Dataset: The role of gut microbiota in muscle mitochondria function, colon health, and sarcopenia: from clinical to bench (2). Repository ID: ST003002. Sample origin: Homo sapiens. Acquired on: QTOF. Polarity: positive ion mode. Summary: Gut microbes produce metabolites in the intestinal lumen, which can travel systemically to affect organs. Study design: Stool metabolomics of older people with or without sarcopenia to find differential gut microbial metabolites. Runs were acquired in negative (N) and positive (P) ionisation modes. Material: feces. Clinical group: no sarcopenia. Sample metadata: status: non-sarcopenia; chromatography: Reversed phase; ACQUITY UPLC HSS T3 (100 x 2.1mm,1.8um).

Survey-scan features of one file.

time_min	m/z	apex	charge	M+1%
10.61	277.2	3.7e2	-	-
10.62	659.5	5.7e2	-	-
10.62	335.3	4.5e2	-	-
10.62	279.2	4.3e2	-	-
10.62	475.3	3.8e2	-	-
10.62	94.0	3.2e2	-	-
10.64	423.4	3.9e2	-	-
10.64	576.4	3.3e2	-	-
10.64	617.4	2.9e2	-	-
10.65	618.4	1.6e3	-	-
10.65	619.4	1.2e3	1	31
10.66	443.3	1.5e3	-	-
10.66	531.4	1.4e3	1	24
10.67	327.2	3.3e2	-	-
10.68	575.4	8.4e2	-	-
10.70	439.4	1.1e3	-	-
10.70	397.3	5.1e2	-	-
10.70	488.4	4.9e2	-	-
10.70	400.3	4.4e2	-	-
10.70	463.4	3.5e2	-	-
10.73	350.3	6.2e2	-	-
10.73	560.4	5.3e2	-	-
10.73	89.1	4.2e2	-	-
10.74	195.1	5.5e2	-	-
10.74	283.2	4.2e2	-	-
10.75	339.2	6.1e2	-	-
10.75	423.4	3.0e2	-	-
10.75	151.1	4.6e2	-	-
10.75	159.0	3.5e2	-	-
10.76	355.3	6.1e2	-	-
10.77	461.4	8.6e2	-	-
10.77	485.3	3.6e2	-	-
10.78	239.1	5.4e2	-	-
10.78	317.2	5.2e2	-	-
10.78	377.3	5.2e2	-	-
10.78	429.3	3.3e2	-	-
10.78	425.3	3.3e2	-	-
10.79	399.3	1.5e3	-	-
10.79	335.3	4.7e2	-	-
10.79	600.5	3.4e2	-	-
10.80	539.4	9.1e2	-	-
10.81	417.3	1.3e3	1	34
10.81	392.3	4.7e2	-	-
10.83	94.0	3.9e2	-	-
10.85	550.3	1.7e3	-	-
10.85	501.4	3.2e2	-	-
10.88	159.0	3.3e2	-	-
10.89	599.4	1.0e3	-	-
10.89	435.3	4.9e2	-	-
10.89	409.4	4.8e2	-	-
10.90	427.4	6.1e2	-	-
10.91	623.3	3.8e2	-	-
10.91	618.4	3.7e2	-	-
10.93	333.2	3.9e2	-	-
10.94	531.3	9.1e2	1	40
10.94	548.3	4.7e2	-	-
10.94	499.3	3.4e2	-	-
10.95	494.4	9.4e2	-	-
10.95	357.3	6.6e2	-	-
10.95	311.3	1.0e3	-	-
10.95	541.4	3.0e2	-	-
10.96	279.2	7.1e2	-	-
10.96	575.5	3.4e2	-	-
10.97	457.4	3.4e2	-	-
10.98	654.3	8.0e2	-	-
10.99	637.3	4.1e2	-	-
11.02	413.4	1.1e3	-	-
11.02	413.3	5.2e2	-	-
11.02	467.4	3.5e2	-	-
11.04	599.4	5.0e2	-	-
11.04	435.3	4.0e2	-	-
11.04	548.2	3.9e2	-	-
11.05	353.3	4.8e2	-	-
11.05	619.5	6.7e2	-	-
11.05	559.4	4.2e2	-	-
11.05	650.3	3.8e2	-	-
11.05	549.2	3.3e2	-	-
11.05	159.0	3.3e2	-	-
11.05	615.5	2.6e2	-	-
11.07	499.3	1.2e3	1	38
11.08	672.5	5.6e2	1	50
11.09	561.4	5.2e2	-	-
11.09	575.5	4.4e2	-	-
11.09	615.5	3.5e2	-	-
11.09	557.4	2.4e2	-	-
11.10	535.4	7.4e2	-	-
11.10	432.4	5.4e2	-	-
11.10	429.3	3.8e2	-	-
11.10	461.4	3.7e2	-	-
11.10	81.1	3.3e2	-	-
11.10	633.5	3.2e2	-	-
11.10	481.4	2.9e2	-	-
11.11	513.3	7.9e2	-	-
11.11	469.3	4.5e2	-	-
11.11	613.4	4.1e2	-	-
11.11	589.4	4.1e2	-	-
11.11	445.4	3.5e2	-	-
11.11	427.4	3.4e2	-	-
11.11	399.3	3.1e2	-	-
11.11	295.2	2.7e2	-	-
